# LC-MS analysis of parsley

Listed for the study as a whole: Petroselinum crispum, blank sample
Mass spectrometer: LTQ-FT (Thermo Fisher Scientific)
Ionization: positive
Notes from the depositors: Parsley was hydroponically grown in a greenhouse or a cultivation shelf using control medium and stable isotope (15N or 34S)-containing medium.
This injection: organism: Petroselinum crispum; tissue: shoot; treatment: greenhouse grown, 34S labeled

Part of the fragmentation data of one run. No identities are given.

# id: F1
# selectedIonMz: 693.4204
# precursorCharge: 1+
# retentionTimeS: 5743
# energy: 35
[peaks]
- 218.2395|33%
- 271.1936|58%
- 273.1274|32%
- 355.3893|30%
- 384.2961|76%
- 408.9821|35%
- 411.3401|46%
- 441.3162|35%
- 481.1757|36%
- 506.4820|33%
- 511.3940|30%
- 518.1880|45%
- 520.2875|74%
- 543.6232|29%
- 545.5382|43%
- 551.4050|45%
- 559.5554|100%
- 582.5759|32%
- 588.4443|82%
- 618.5900|35%
- 619.4061|28%
- 620.6187|33%
- 630.5208|43%
- 633.6314|86%
- 647.3828|92%
- 659.1635|35%
- 674.5867|74%
- 675.3554|100%

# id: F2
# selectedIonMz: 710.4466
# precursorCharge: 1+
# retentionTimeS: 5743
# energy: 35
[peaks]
- 212.9946|4%
- 233.2482|4%
- 293.2252|4%
- 411.3552|5%
- 424.8699|7%
- 445.4074|4%
- 493.4769|5%
- 511.2897|6%
- 513.2284|10%
- 520.7860|5%
- 536.5584|9%
- 543.7471|4%
- 563.4608|6%
- 565.3381|5%
- 570.3807|7%
- 577.4298|4%
- 593.5792|4%
- 595.0598|7%
- 597.2246|6%
- 599.5071|100%
- 605.8450|6%
- 621.4395|9%
- 623.0894|6%
- 637.4788|6%
- 664.1700|5%
- 693.3589|28%
- 694.1316|8%
- 695.6586|4%

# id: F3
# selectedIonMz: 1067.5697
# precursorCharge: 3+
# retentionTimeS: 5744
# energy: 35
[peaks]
- 376.3892|38%
- 433.3347|32%
- 559.2622|27%
- 648.9629|52%
- 760.2036|30%
- 835.2639|50%
- 934.2737|73%
- 1000.0227|100%
- 1001.3767|42%
- 1007.3427|48%
- 1015.1622|88%
- 1017.6833|35%
- 1092.6726|26%
- 1118.6797|32%
- 1127.6732|46%
- 1199.0442|41%
- 1200.5570|88%
- 1201.3461|50%
- 1228.1219|48%
- 1331.2341|60%
- 1332.3224|99%
- 1393.9735|35%
- 1405.2301|33%
- 1429.8861|45%
- 1430.5413|49%
- 1522.6359|29%
- 1531.7201|59%
- 1776.5061|29%

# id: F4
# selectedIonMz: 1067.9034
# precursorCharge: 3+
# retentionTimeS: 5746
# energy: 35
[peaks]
- 432.3074|53%
- 490.4635|39%
- 675.3063|65%
- 687.2788|40%
- 713.5824|45%
- 760.1773|47%
- 774.5912|79%
- 933.9667|40%
- 944.1292|72%
- 966.3179|58%
- 987.3604|47%
- 1000.3302|62%
- 1014.9070|62%
- 1015.7582|47%
- 1016.5244|52%
- 1017.4771|45%
- 1044.4233|39%
- 1083.0049|42%
- 1086.2915|64%
- 1093.1221|95%
- 1200.3076|62%
- 1220.7983|100%
- 1221.6467|68%
- 1256.1450|97%
- 1257.1521|47%
- 1332.4633|52%
- 1333.3168|78%
- 1462.3038|70%

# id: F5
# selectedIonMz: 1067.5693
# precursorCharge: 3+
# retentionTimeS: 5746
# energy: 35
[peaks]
- 489.3874|29%
- 513.3575|26%
- 523.0110|24%
- 759.9244|66%
- 895.6107|64%
- 917.1920|25%
- 934.0499|45%
- 934.6912|100%
- 999.5380|52%
- 1000.7039|90%
- 1007.7228|43%
- 1015.4543|46%
- 1017.3538|60%
- 1082.7228|41%
- 1127.3843|25%
- 1199.5476|91%
- 1211.7924|25%
- 1220.5815|70%
- 1255.9136|52%
- 1331.9661|25%
- 1333.4435|28%
- 1341.0748|36%
- 1388.2303|36%
- 1405.5931|80%
- 1431.6400|36%
- 1436.9384|29%
- 1462.6007|29%
- 1521.8278|29%

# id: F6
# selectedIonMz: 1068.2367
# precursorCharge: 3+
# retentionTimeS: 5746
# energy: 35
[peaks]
- 489.2516|26%
- 623.6937|30%
- 669.2282|36%
- 675.4466|30%
- 689.2524|29%
- 774.3457|35%
- 799.0089|27%
- 934.0273|100%
- 969.5200|37%
- 991.3362|40%
- 999.6608|63%
- 1000.7283|62%
- 1015.1184|26%
- 1016.2393|39%
- 1017.1909|57%
- 1018.3615|25%
- 1092.4781|40%
- 1093.3314|36%
- 1201.2753|50%
- 1202.3467|43%
- 1221.3364|57%
- 1256.4071|28%
- 1257.7085|31%
- 1334.0715|83%
- 1356.6075|33%
- 1432.4200|27%
- 1454.8358|32%
- 1462.9382|60%

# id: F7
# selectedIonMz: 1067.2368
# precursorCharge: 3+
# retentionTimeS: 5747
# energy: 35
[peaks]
- 605.4729|31%
- 614.2267|43%
- 661.3525|45%
- 760.4249|29%
- 821.1658|31%
- 850.9811|53%
- 888.8063|39%
- 919.4058|28%
- 934.0341|27%
- 935.4333|70%
- 944.4652|38%
- 954.0930|90%
- 954.9733|45%
- 964.5842|38%
- 999.4822|93%
- 1016.1139|55%
- 1017.0410|55%
- 1220.9042|100%
- 1276.0298|31%
- 1330.2078|39%
- 1331.8959|41%
- 1332.5604|38%
- 1346.7142|37%
- 1375.8781|48%
- 1462.1476|52%
- 1622.1648|32%
- 1906.4309|41%
- 1994.3671|49%

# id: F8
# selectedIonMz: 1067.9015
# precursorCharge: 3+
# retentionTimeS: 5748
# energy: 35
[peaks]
- 432.5516|31%
- 675.1786|49%
- 676.3751|30%
- 759.3807|32%
- 924.9609|33%
- 933.7714|36%
- 934.4016|34%
- 944.0436|31%
- 999.5806|36%
- 1000.4545|77%
- 1016.2942|29%
- 1017.1073|62%
- 1127.4417|42%
- 1128.4326|35%
- 1190.4741|29%
- 1200.4270|35%
- 1201.4834|35%
- 1211.4600|31%
- 1220.6624|100%
- 1221.7303|27%
- 1256.1042|55%
- 1332.2711|45%
- 1333.2833|79%
- 1462.1072|33%
- 1463.0195|87%
- 1506.8201|32%
- 1532.2660|26%
- 1738.7385|26%

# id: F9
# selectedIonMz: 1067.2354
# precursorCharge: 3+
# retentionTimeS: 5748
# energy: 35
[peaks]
- 571.4344|43%
- 630.7222|57%
- 687.0308|55%
- 709.5424|28%
- 782.6423|32%
- 840.8430|54%
- 885.2072|36%
- 891.4165|40%
- 916.0132|100%
- 933.9484|43%
- 935.1021|42%
- 939.1768|29%
- 990.7980|57%
- 1000.3132|42%
- 1016.2288|36%
- 1017.2245|34%
- 1023.5925|36%
- 1073.4043|36%
- 1074.7103|30%
- 1111.5393|51%
- 1237.3762|49%
- 1256.6868|28%
- 1287.2339|32%
- 1332.7318|48%
- 1356.9891|44%
- 1431.2817|45%
- 1834.7555|53%
- 1980.3094|47%

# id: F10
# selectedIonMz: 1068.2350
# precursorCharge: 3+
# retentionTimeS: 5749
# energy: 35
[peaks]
- 489.2933|31%
- 671.1036|31%
- 760.0165|37%
- 934.9370|94%
- 946.1439|40%
- 946.9045|31%
- 976.3962|36%
- 999.6908|40%
- 1000.5276|85%
- 1001.3831|100%
- 1015.0490|49%
- 1017.3741|61%
- 1048.1821|61%
- 1083.9452|37%
- 1084.5597|40%
- 1092.6521|54%
- 1093.7045|39%
- 1128.4795|33%
- 1199.5601|32%
- 1201.1786|91%
- 1202.3252|77%
- 1221.1787|77%
- 1256.3077|75%
- 1332.2501|38%
- 1333.6149|69%
- 1408.3693|30%
- 1462.9847|70%
- 1532.3792|30%

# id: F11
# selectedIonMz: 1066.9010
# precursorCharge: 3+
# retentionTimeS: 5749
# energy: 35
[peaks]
- 533.3147|66%
- 602.1465|75%
- 675.8517|47%
- 715.7296|100%
- 881.5287|34%
- 892.7719|34%
- 977.2068|32%
- 986.8317|28%
- 992.7836|28%
- 1006.3966|64%
- 1019.5042|28%
- 1048.3845|75%
- 1049.0303|50%
- 1261.9590|49%

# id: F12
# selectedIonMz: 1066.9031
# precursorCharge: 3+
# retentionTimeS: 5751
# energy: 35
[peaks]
- 576.4486|83%
- 603.1581|49%
- 894.4121|52%
- 902.4025|100%
- 923.3488|59%
- 960.3635|38%
- 980.7839|82%
- 1012.4736|94%
- 1023.8188|48%
- 1025.0214|48%
- 1723.2223|79%

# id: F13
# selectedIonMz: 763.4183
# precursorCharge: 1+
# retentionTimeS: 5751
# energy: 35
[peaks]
- 283.3000|15%
- 309.1303|14%
- 311.2604|17%
- 331.2498|13%
- 355.0831|14%
- 397.9141|13%
- 461.3033|16%
- 519.4695|17%
- 521.4199|38%
- 584.2805|17%
- 590.0975|20%
- 593.8332|23%
- 595.3288|22%
- 597.4182|11%
- 620.1535|24%
- 628.9058|13%
- 633.2236|12%
- 635.4916|11%
- 649.6351|21%
- 703.6744|33%
- 707.9831|13%
- 719.5922|12%
- 722.1530|15%
- 726.7220|15%
- 727.5915|16%
- 730.5038|19%
- 745.2670|100%
- 746.1589|34%

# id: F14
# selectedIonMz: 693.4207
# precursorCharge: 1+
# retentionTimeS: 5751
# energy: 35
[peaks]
- 311.1396|45%
- 358.1025|41%
- 367.4038|20%
- 378.8694|19%
- 396.4427|28%
- 416.3890|23%
- 420.0560|44%
- 432.3003|30%
- 433.3438|23%
- 467.3882|26%
- 504.1273|54%
- 513.3707|17%
- 518.2665|51%
- 521.5762|32%
- 523.7274|19%
- 531.7119|38%
- 560.4901|27%
- 581.1264|35%
- 595.4374|100%
- 605.5090|23%
- 606.5192|56%
- 607.2838|31%
- 627.6989|16%
- 641.8417|38%
- 663.5876|88%
- 666.8035|19%
- 676.3107|35%
- 677.2597|25%

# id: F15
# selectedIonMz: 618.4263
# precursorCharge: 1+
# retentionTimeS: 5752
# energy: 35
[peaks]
- 181.0462|9%
- 197.1426|6%
- 211.1509|5%
- 221.0477|12%
- 225.1398|7%
- 233.1301|12%
- 247.0857|9%
- 255.1860|10%
- 259.1223|8%
- 261.2803|7%
- 262.7823|6%
- 271.2875|5%
- 287.1231|6%
- 300.3754|6%
- 313.2684|7%
- 345.2007|8%
- 360.3112|7%
- 377.2898|5%
- 383.1777|14%
- 411.4395|5%
- 414.1883|7%
- 431.5197|6%
- 432.3677|10%
- 490.3802|9%
- 564.0547|7%
- 567.3696|7%
- 582.2913|47%
- 600.3894|100%

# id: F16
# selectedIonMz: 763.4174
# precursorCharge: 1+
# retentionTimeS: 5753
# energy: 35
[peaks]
- 255.2816|28%
- 331.2165|25%
- 379.2476|43%
- 391.4651|40%
- 393.4282|37%
- 424.0413|25%
- 443.3488|56%
- 457.4277|26%
- 495.4811|34%
- 499.2661|36%
- 508.4650|49%
- 519.2938|79%
- 521.5131|76%
- 528.2017|34%
- 533.4234|100%
- 539.2092|40%
- 550.3844|26%
- 609.4892|28%
- 611.3254|25%
- 659.1953|46%
- 664.5903|23%
- 701.2369|49%
- 703.6861|66%
- 727.3194|57%
- 728.3281|47%
- 733.4589|28%
- 744.6384|34%
- 746.2999|25%

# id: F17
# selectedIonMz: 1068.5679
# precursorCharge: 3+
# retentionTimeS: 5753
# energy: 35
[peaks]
- 432.2422|22%
- 489.6984|20%
- 671.0682|30%
- 672.3705|28%
- 675.5199|38%
- 721.9435|42%
- 760.1688|27%
- 925.2321|25%
- 934.4418|82%
- 935.9530|25%
- 991.1003|45%
- 998.3230|31%
- 1001.0378|76%
- 1017.6562|67%
- 1048.5818|23%
- 1092.8644|100%
- 1093.5790|29%
- 1128.0566|33%
- 1200.4558|30%
- 1201.2002|25%
- 1212.5842|38%
- 1221.5122|84%
- 1334.0710|31%
- 1433.2423|27%
- 1434.3011|38%
- 1454.0951|22%
- 1463.2286|67%
- 1526.7517|24%

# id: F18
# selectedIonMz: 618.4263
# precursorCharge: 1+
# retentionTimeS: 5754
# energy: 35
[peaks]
- 209.1744|20%
- 221.1897|18%
- 223.1836|11%
- 224.9806|24%
- 233.1569|25%
- 255.2178|24%
- 259.2628|11%
- 261.2899|12%
- 263.3019|13%
- 265.2202|12%
- 269.1613|12%
- 273.2895|19%
- 279.2252|16%
- 285.3387|13%
- 299.2035|17%
- 329.2915|15%
- 360.4196|14%
- 383.2689|19%
- 414.3986|26%
- 431.6738|13%
- 439.3687|14%
- 490.5031|23%
- 502.5187|11%
- 526.2685|11%
- 567.5565|15%
- 582.3766|73%
- 599.9438|36%
- 600.5961|100%

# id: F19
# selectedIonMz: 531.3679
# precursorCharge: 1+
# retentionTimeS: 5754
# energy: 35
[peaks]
- 191.0246|5%
- 238.9227|10%
- 255.1296|12%
- 261.1411|5%
- 266.8639|9%
- 277.1104|6%
- 278.3374|8%
- 279.0330|26%
- 287.3218|6%
- 309.3280|6%
- 335.1982|14%
- 345.2828|10%
- 351.3198|14%
- 369.3790|11%
- 379.0692|6%
- 383.1771|9%
- 395.9426|9%
- 397.3701|9%
- 399.1354|6%
- 415.1781|15%
- 433.2946|22%
- 439.3768|20%
- 442.1798|6%
- 456.9362|7%
- 475.2620|17%
- 487.1266|14%
- 495.3557|6%
- 513.3893|100%

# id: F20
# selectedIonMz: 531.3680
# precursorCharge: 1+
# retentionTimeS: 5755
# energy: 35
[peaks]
- 160.9614|4%
- 173.0120|5%
- 188.1138|4%
- 189.0311|4%
- 201.2278|6%
- 217.2360|4%
- 221.1763|6%
- 265.3164|5%
- 266.9566|6%
- 296.3653|4%
- 313.2633|9%
- 324.3486|4%
- 325.3832|9%
- 327.1137|14%
- 335.4172|5%
- 337.4049|7%
- 364.0988|6%
- 365.0057|8%
- 403.2575|25%
- 409.0775|11%
- 421.2404|15%
- 427.1201|4%
- 439.4208|13%
- 447.4664|8%
- 471.3283|9%
- 473.4244|9%
- 487.3526|12%
- 513.3513|100%

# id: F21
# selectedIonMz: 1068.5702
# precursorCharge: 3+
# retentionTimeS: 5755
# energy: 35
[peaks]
- 489.4234|26%
- 670.1562|15%
- 675.5123|16%
- 676.9534|15%
- 721.6238|15%
- 760.5336|33%
- 925.6368|16%
- 934.5273|100%
- 946.0614|17%
- 1000.8632|26%
- 1017.2771|78%
- 1018.0771|29%
- 1048.5989|15%
- 1093.0828|18%
- 1128.5840|24%
- 1181.7195|18%
- 1201.2874|31%
- 1202.2307|17%
- 1203.0637|15%
- 1212.1790|22%
- 1222.1229|37%
- 1264.1643|18%
- 1313.1273|18%
- 1334.4226|42%
- 1338.3281|17%
- 1357.0436|19%
- 1434.3975|17%
- 1463.4526|33%

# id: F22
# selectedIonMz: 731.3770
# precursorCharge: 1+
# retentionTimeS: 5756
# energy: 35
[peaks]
- 259.2170|8%
- 281.1349|7%
- 325.3461|7%
- 367.3240|8%
- 407.2260|5%
- 409.7458|9%
- 461.6668|6%
- 477.7008|6%
- 481.2363|29%
- 483.7395|13%
- 501.4859|89%
- 504.5378|5%
- 507.2649|100%
- 533.2553|25%
- 534.8376|13%
- 546.3486|5%
- 551.6403|8%
- 601.6504|13%
- 607.3321|7%
- 659.5580|7%
- 671.0900|13%
- 677.8054|18%
- 686.3799|5%
- 694.8755|26%
- 696.5147|6%
- 711.9796|6%
- 712.7582|5%
- 713.5447|32%

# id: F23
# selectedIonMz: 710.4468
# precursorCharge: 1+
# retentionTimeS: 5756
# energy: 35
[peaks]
- 223.0478|9%
- 287.2483|17%
- 292.3118|11%
- 319.3448|26%
- 325.1218|9%
- 341.3429|41%
- 365.1319|12%
- 400.4493|15%
- 424.4783|15%
- 435.1631|9%
- 439.4528|10%
- 452.0975|13%
- 469.0410|13%
- 482.3973|11%
- 501.5334|49%
- 515.4900|13%
- 559.7493|14%
- 564.7688|16%
- 582.5523|13%
- 599.9226|72%
- 600.5948|100%
- 620.4892|23%
- 630.6337|12%
- 640.5218|19%
- 652.9235|12%
- 654.1216|32%
- 680.1497|12%
- 694.6469|45%

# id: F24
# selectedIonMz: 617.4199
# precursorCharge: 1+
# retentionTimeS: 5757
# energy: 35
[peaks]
- 181.0295|7%
- 195.2226|4%
- 221.2343|5%
- 225.0213|4%
- 247.0202|4%
- 261.1221|4%
- 263.2946|8%
- 311.1506|5%
- 321.2522|4%
- 329.3687|6%
- 331.3260|6%
- 355.2843|4%
- 363.0965|5%
- 364.2422|4%
- 377.2487|6%
- 389.2871|4%
- 391.1549|9%
- 431.4372|29%
- 449.2252|6%
- 499.2746|7%
- 511.3917|7%
- 525.3671|5%
- 541.5051|5%
- 557.5565|4%
- 559.4565|12%
- 575.5559|4%
- 581.4482|11%
- 599.4724|100%

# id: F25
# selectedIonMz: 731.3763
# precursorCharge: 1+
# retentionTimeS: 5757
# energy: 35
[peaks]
- 287.3468|9%
- 305.0697|8%
- 397.2490|11%
- 404.1949|7%
- 433.2808|9%
- 481.1595|32%
- 501.4340|94%
- 502.5620|9%
- 507.2702|100%
- 516.8343|9%
- 533.4388|33%
- 545.6749|9%
- 554.8768|6%
- 568.5474|8%
- 585.5971|8%
- 587.1655|7%
- 589.4576|8%
- 601.2220|13%
- 627.4643|14%
- 632.1353|10%
- 633.2216|12%
- 663.4228|7%
- 669.5331|8%
- 675.5396|14%
- 677.4061|58%
- 694.7549|9%
- 695.5350|28%
- 713.2191|58%

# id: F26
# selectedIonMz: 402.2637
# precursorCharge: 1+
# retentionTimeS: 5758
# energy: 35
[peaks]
- 151.0321|80%
- 198.8004|15%
- 235.8866|12%
- 252.0253|13%
- 283.2446|100%
- 298.0999|13%
- 317.3174|74%
- 318.3171|11%
- 340.4131|31%
- 344.1610|13%
- 351.9986|18%
- 360.3289|26%
- 366.2966|13%
- 374.3198|58%
- 384.3391|63%
- 385.2536|12%

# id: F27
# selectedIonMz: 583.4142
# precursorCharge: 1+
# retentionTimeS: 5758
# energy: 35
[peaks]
- 171.0342|6%
- 205.1630|6%
- 209.0976|5%
- 211.0934|4%
- 217.1843|7%
- 221.0766|14%
- 225.2571|6%
- 233.0729|5%
- 263.1342|7%
- 279.2387|5%
- 345.3325|5%
- 357.3312|8%
- 375.2571|7%
- 397.7225|6%
- 411.3081|5%
- 415.2916|5%
- 423.4350|6%
- 425.3904|6%
- 473.4307|6%
- 477.5208|6%
- 491.4069|29%
- 503.3981|5%
- 507.1815|5%
- 509.4688|5%
- 523.4167|8%
- 527.3035|6%
- 547.3903|15%
- 565.4319|100%

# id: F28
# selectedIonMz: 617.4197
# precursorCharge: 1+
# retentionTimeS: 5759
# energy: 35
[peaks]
- 221.1553|4%
- 223.1835|5%
- 225.2307|4%
- 233.1966|4%
- 247.2520|3%
- 263.1093|5%
- 275.1938|3%
- 299.2291|6%
- 311.2798|5%
- 313.2154|3%
- 335.3281|4%
- 337.3669|4%
- 373.2237|6%
- 377.2994|7%
- 379.2106|5%
- 391.3930|7%
- 429.4295|3%
- 431.2912|17%
- 499.4052|5%
- 505.3864|4%
- 523.3071|4%
- 525.1264|8%
- 543.5308|4%
- 559.4344|8%
- 563.2932|4%
- 575.6628|4%
- 581.3963|5%
- 599.5233|100%

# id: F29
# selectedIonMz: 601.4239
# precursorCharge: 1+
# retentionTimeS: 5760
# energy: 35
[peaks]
- 221.1195|13%
- 249.2976|13%
- 273.2710|17%
- 277.0443|10%
- 283.2652|14%
- 285.1185|11%
- 300.3128|13%
- 301.1058|10%
- 311.1841|14%
- 323.3248|14%
- 337.1207|11%
- 339.3322|15%
- 348.1926|10%
- 379.4359|19%
- 390.3102|34%
- 396.7950|10%
- 411.2653|25%
- 415.3610|12%
- 419.3010|14%
- 421.1544|14%
- 461.2878|14%
- 473.3943|15%
- 509.4119|31%
- 541.3789|15%
- 545.4343|11%
- 565.3622|42%
- 582.9441|34%
- 583.6025|100%

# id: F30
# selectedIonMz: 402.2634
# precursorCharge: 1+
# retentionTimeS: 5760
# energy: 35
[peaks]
- 133.1443|36%
- 151.1660|30%
- 151.8782|15%
- 175.0408|21%
- 181.8465|26%
- 217.2720|16%
- 275.9565|31%
- 283.2455|24%
- 285.9412|26%
- 288.0615|16%
- 294.1417|17%
- 301.3512|24%
- 312.1850|55%
- 314.0110|36%
- 318.2067|93%
- 319.2104|9%
- 356.3547|39%
- 383.4721|74%
- 384.2045|100%
- 384.8724|45%
- 385.8488|23%
- 392.8814|13%

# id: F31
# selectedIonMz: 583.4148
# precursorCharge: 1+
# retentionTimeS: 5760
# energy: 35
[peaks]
- 217.2066|6%
- 221.1858|12%
- 225.1444|7%
- 247.1367|6%
- 261.1759|5%
- 263.1939|7%
- 267.3243|5%
- 273.3055|5%
- 275.2181|5%
- 283.2656|7%
- 312.3014|5%
- 343.3234|9%
- 363.9847|4%
- 371.2977|4%
- 375.3033|15%
- 397.2292|7%
- 398.0122|8%
- 403.4508|5%
- 423.2256|5%
- 425.3702|5%
- 439.2230|4%
- 483.7545|5%
- 491.4341|29%
- 503.3654|6%
- 523.3353|6%
- 527.0762|6%
- 547.4499|19%
- 565.4008|100%

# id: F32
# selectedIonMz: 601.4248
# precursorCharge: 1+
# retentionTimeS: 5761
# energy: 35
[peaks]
- 209.1030|5%
- 218.9341|4%
- 221.2099|4%
- 233.0659|5%
- 245.2173|4%
- 251.1639|4%
- 253.1684|4%
- 255.3222|4%
- 263.2501|4%
- 264.9697|7%
- 300.3111|4%
- 337.2278|6%
- 349.0786|4%
- 385.3399|4%
- 390.2745|8%
- 391.0372|10%
- 399.2106|5%
- 411.3907|4%
- 473.3478|5%
- 485.2365|8%
- 491.1490|5%
- 509.3392|10%
- 557.2465|4%
- 558.5921|5%
- 565.4996|26%
- 573.6744|5%
- 583.3351|100%
- 584.2139|5%

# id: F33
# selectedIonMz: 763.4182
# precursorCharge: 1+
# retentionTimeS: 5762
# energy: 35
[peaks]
- 296.3709|22%
- 298.8749|31%
- 304.2141|17%
- 306.0868|24%
- 343.2993|16%
- 483.5906|19%
- 502.0919|25%
- 507.3541|31%
- 520.0618|38%
- 521.1423|100%
- 536.4625|26%
- 547.3696|37%
- 590.8348|16%
- 596.7838|15%
- 616.1909|22%
- 618.6259|26%
- 630.2306|16%
- 650.3896|29%
- 662.1341|21%
- 676.2842|23%
- 699.2116|22%
- 702.6642|18%
- 704.2473|54%
- 704.8758|31%
- 718.2998|62%
- 720.4261|18%
- 746.0256|85%
- 753.0811|19%

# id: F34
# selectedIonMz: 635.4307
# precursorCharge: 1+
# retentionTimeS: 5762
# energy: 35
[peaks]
- 180.8263|8%
- 275.2058|11%
- 287.2345|19%
- 297.2457|10%
- 333.1768|11%
- 346.0857|10%
- 347.4235|9%
- 365.3832|9%
- 384.9039|10%
- 423.3139|14%
- 425.7938|9%
- 444.6998|9%
- 445.3202|8%
- 459.0844|11%
- 467.3355|12%
- 494.3960|52%
- 499.1677|9%
- 505.3132|12%
- 520.3825|8%
- 545.5432|19%
- 547.2964|12%
- 549.5767|17%
- 564.1116|10%
- 575.1265|58%
- 577.5914|12%
- 589.4566|13%
- 617.4488|100%
- 618.3773|56%

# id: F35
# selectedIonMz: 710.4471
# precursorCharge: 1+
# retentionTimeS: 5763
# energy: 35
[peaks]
- 226.1180|4%
- 254.1910|6%
- 316.8837|6%
- 368.2202|7%
- 378.0390|9%
- 389.3586|3%
- 461.3856|7%
- 463.4578|4%
- 494.2426|3%
- 501.5051|16%
- 505.5397|4%
- 511.4965|4%
- 515.5929|4%
- 533.4324|9%
- 575.3032|5%
- 580.5633|3%
- 581.1862|4%
- 586.6280|4%
- 599.5434|9%
- 600.5692|100%
- 601.4467|4%
- 611.5757|6%
- 671.4964|7%
- 674.6798|4%
- 680.3814|4%
- 694.3327|13%

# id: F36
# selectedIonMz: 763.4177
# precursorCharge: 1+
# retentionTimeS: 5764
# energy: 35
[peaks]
- 327.1745|15%
- 341.2988|17%
- 418.1015|24%
- 419.6586|71%
- 434.3883|22%
- 483.3852|16%
- 494.1014|12%
- 495.1359|30%
- 496.0568|18%
- 509.5559|20%
- 510.5233|12%
- 521.5140|39%
- 532.5339|28%
- 590.3970|14%
- 591.5627|17%
- 607.5231|17%
- 633.8106|27%
- 664.7870|13%
- 710.6078|23%
- 711.2372|20%
- 717.8204|49%
- 718.8193|28%
- 720.6869|51%
- 729.0311|39%
- 745.7447|28%
- 746.6223|100%
- 748.3964|13%
- 751.3850|25%

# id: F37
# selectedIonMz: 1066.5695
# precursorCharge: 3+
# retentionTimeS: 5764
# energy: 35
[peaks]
- 550.1455|47%
- 631.4238|80%
- 758.2490|100%
- 760.8361|35%
- 788.6006|37%
- 834.1693|26%
- 901.6271|40%
- 917.9730|58%
- 921.6143|63%
- 999.7393|37%
- 1015.5800|51%
- 1142.1086|76%
- 1199.4065|42%
- 1461.5996|33%

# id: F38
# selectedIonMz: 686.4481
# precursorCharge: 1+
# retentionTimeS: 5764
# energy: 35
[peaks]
- 335.2508|11%
- 471.3926|8%
- 489.4300|100%
- 507.4598|10%
- 633.4398|32%
- 651.2966|10%
- 668.4930|6%

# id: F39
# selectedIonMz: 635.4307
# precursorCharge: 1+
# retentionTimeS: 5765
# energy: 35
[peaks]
- 193.1846|10%
- 276.2482|5%
- 290.2054|5%
- 299.0937|7%
- 302.0770|5%
- 335.0409|10%
- 337.2299|7%
- 347.0999|8%
- 360.1120|5%
- 361.3486|4%
- 378.4044|6%
- 387.3772|7%
- 405.2299|5%
- 449.3229|6%
- 461.6658|7%
- 475.4158|7%
- 491.3506|9%
- 494.4819|38%
- 543.1635|7%
- 567.7853|4%
- 577.2418|4%
- 587.2388|4%
- 597.2736|9%
- 599.3775|11%
- 602.0552|7%
- 602.9655|5%
- 617.6499|100%
- 618.5248|18%

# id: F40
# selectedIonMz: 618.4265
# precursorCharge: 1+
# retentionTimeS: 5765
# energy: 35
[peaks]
- 208.1283|14%
- 209.1442|27%
- 211.2582|14%
- 221.1691|18%
- 233.1355|24%
- 255.2690|14%
- 271.0798|13%
- 286.2320|13%
- 297.1872|25%
- 300.2208|19%
- 312.2836|15%
- 349.3699|14%
- 361.3190|13%
- 371.3527|15%
- 382.4070|17%
- 415.3019|42%
- 430.4527|13%
- 435.2372|13%
- 476.2282|18%
- 490.9697|14%
- 509.5089|13%
- 550.3405|14%
- 559.4846|14%
- 561.3678|18%
- 565.4567|24%
- 568.2972|13%
- 583.5200|100%
- 601.4157|96%

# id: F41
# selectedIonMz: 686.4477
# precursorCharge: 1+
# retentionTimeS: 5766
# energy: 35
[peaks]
- 335.3474|6%
- 471.3812|12%
- 489.4218|100%
- 507.3447|16%
- 633.3393|42%
- 651.3148|17%
- 668.5447|6%

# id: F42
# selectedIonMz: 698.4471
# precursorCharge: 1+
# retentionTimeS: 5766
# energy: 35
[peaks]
- 247.1134|4%
- 279.3288|5%
- 307.0829|9%
- 409.3685|4%
- 410.2234|4%
- 424.2335|4%
- 445.4607|4%
- 463.2010|7%
- 467.1559|4%
- 484.3708|11%
- 501.2394|24%
- 502.4565|100%
- 513.9450|7%
- 521.0726|5%
- 549.0148|5%
- 563.2036|3%
- 567.2552|5%
- 577.5426|4%
- 583.3398|3%
- 599.3613|4%
- 601.4006|4%
- 614.9500|4%
- 619.5787|4%
- 628.2834|4%
- 646.2605|88%
- 655.5488|9%
- 664.2207|28%
- 681.4631|17%

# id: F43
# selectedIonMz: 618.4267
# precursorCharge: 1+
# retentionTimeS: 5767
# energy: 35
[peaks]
- 221.0804|12%
- 222.2316|12%
- 233.0470|16%
- 234.2559|21%
- 235.1819|17%
- 248.2217|17%
- 256.1807|20%
- 259.9662|20%
- 263.1948|14%
- 273.0256|22%
- 288.2669|12%
- 289.1814|13%
- 299.1816|15%
- 336.3051|20%
- 337.2994|14%
- 347.1451|14%
- 356.3651|12%
- 411.1514|15%
- 415.3933|17%
- 433.3632|17%
- 491.2043|17%
- 550.3119|23%
- 559.4979|19%
- 560.8370|15%
- 565.4633|15%
- 568.6799|12%
- 583.5524|100%
- 601.3318|95%

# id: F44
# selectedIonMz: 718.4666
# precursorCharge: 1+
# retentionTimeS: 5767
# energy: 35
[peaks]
- 268.0887|4%
- 276.1872|4%
- 285.1143|5%
- 374.3466|5%
- 419.0239|6%
- 446.9492|5%
- 466.3250|7%
- 467.1008|12%
- 468.3505|6%
- 477.2665|5%
- 489.3290|13%
- 492.4692|16%
- 493.3580|17%
- 494.3561|5%
- 507.5344|7%
- 529.0681|6%
- 571.3956|5%
- 574.3672|9%
- 575.6308|5%
- 583.5193|72%
- 584.4567|17%
- 585.2983|5%
- 659.2807|6%
- 665.6792|4%
- 676.4017|4%
- 682.6686|19%
- 700.2318|100%
- 701.5014|11%

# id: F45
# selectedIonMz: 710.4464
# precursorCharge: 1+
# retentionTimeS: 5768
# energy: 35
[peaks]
- 319.2239|16%
- 326.3965|15%
- 373.0471|20%
- 382.3516|46%
- 413.2352|15%
- 431.4984|19%
- 435.1307|23%
- 451.2149|17%
- 461.0958|18%
- 490.2516|23%
- 503.4150|16%
- 511.4724|22%
- 517.6212|17%
- 518.8429|21%
- 520.5020|17%
- 569.4427|42%
- 577.8879|18%
- 597.4947|83%
- 598.3909|26%
- 633.1160|15%
- 650.7715|17%
- 660.5622|17%
- 665.4564|30%
- 675.3297|39%
- 677.9160|17%
- 691.6439|66%
- 692.5420|100%
- 693.6918|31%

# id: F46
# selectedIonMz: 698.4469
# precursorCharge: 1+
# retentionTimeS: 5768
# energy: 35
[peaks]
- 207.2257|3%
- 291.2304|4%
- 336.1579|3%
- 391.0731|3%
- 394.4763|3%
- 401.2134|3%
- 403.0131|7%
- 435.2874|3%
- 484.5663|10%
- 501.4584|22%
- 502.4908|100%
- 535.9725|4%
- 539.6364|3%
- 595.4067|10%
- 609.3725|4%
- 646.4169|49%
- 663.1491|4%
- 664.3155|25%
- 681.4809|16%

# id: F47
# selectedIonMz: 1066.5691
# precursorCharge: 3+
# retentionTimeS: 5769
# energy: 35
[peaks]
- 521.1613|23%
- 572.9509|86%
- 660.8541|60%
- 722.5302|50%
- 819.6340|69%
- 838.3113|56%
- 854.5302|79%
- 862.8563|70%
- 902.5260|23%
- 970.3590|73%
- 992.6844|100%
- 1005.9419|87%
- 1007.5897|37%
- 1199.4186|43%
- 1330.6166|89%

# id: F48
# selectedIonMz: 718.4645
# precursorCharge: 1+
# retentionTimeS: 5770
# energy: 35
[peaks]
- 276.1055|6%
- 291.1353|12%
- 335.1360|5%
- 363.9461|6%
- 395.2224|6%
- 397.7422|7%
- 443.3234|11%
- 455.5506|6%
- 470.1764|7%
- 488.8990|15%
- 491.4271|32%
- 492.5273|12%
- 493.3111|18%
- 498.3407|6%
- 546.6432|6%
- 575.5750|12%
- 583.2711|100%
- 584.4675|69%
- 608.5528|9%
- 613.4112|7%
- 634.4730|6%
- 643.9909|16%
- 665.5234|20%
- 681.7718|7%
- 682.7313|8%
- 686.2234|24%
- 699.7582|29%
- 700.5756|91%

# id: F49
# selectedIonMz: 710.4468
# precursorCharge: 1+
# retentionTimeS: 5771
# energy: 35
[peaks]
- 415.1301|14%
- 431.3898|15%
- 456.4700|25%
- 460.3523|11%
- 467.4026|19%
- 484.3103|20%
- 491.8228|12%
- 495.5645|27%
- 496.4721|12%
- 512.6595|34%
- 520.2518|15%
- 528.2954|18%
- 535.4376|12%
- 537.2819|15%
- 569.4453|21%
- 577.6447|27%
- 578.3237|12%
- 596.4672|11%
- 597.5324|57%
- 598.3937|20%
- 636.5376|18%
- 637.4543|29%
- 647.7346|14%
- 673.9661|30%
- 675.4148|48%
- 679.1283|23%
- 691.3822|38%
- 692.6061|100%

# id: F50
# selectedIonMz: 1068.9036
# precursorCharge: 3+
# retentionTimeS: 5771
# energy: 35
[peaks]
- 491.2662|48%
- 673.0305|49%
- 675.5845|36%
- 798.3267|50%
- 826.6367|55%
- 925.5011|36%
- 945.9237|48%
- 946.6533|35%
- 947.6969|38%
- 1001.0981|80%
- 1001.9753|33%
- 1008.1737|49%
- 1017.1597|90%
- 1018.0847|68%
- 1019.1262|43%
- 1051.4497|60%
- 1128.6261|37%
- 1176.6167|37%
- 1201.5397|100%
- 1222.4476|33%
- 1239.0773|39%
- 1335.3849|44%
- 1363.1461|50%
- 1407.1676|53%
- 1433.0765|55%
- 1677.8990|51%
- 1697.2430|45%
- 1725.6160|38%

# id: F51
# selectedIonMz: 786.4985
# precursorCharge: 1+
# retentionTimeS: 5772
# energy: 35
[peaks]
- 245.1946|4%
- 293.2126|4%
- 306.2500|3%
- 313.3229|30%
- 319.2988|5%
- 335.2900|22%
- 377.3813|8%
- 412.7512|3%
- 435.2379|3%
- 465.5049|6%
- 471.4658|8%
- 477.8104|4%
- 489.4727|100%
- 507.2328|15%
- 539.4686|19%
- 557.4470|29%
- 562.2810|4%
- 575.5241|39%
- 593.2446|5%
- 599.1556|7%
- 607.3632|4%
- 615.3255|3%
- 624.3779|9%
- 633.5343|5%
- 729.3856|4%
- 750.3947|10%
- 767.7739|5%
- 768.9824|3%
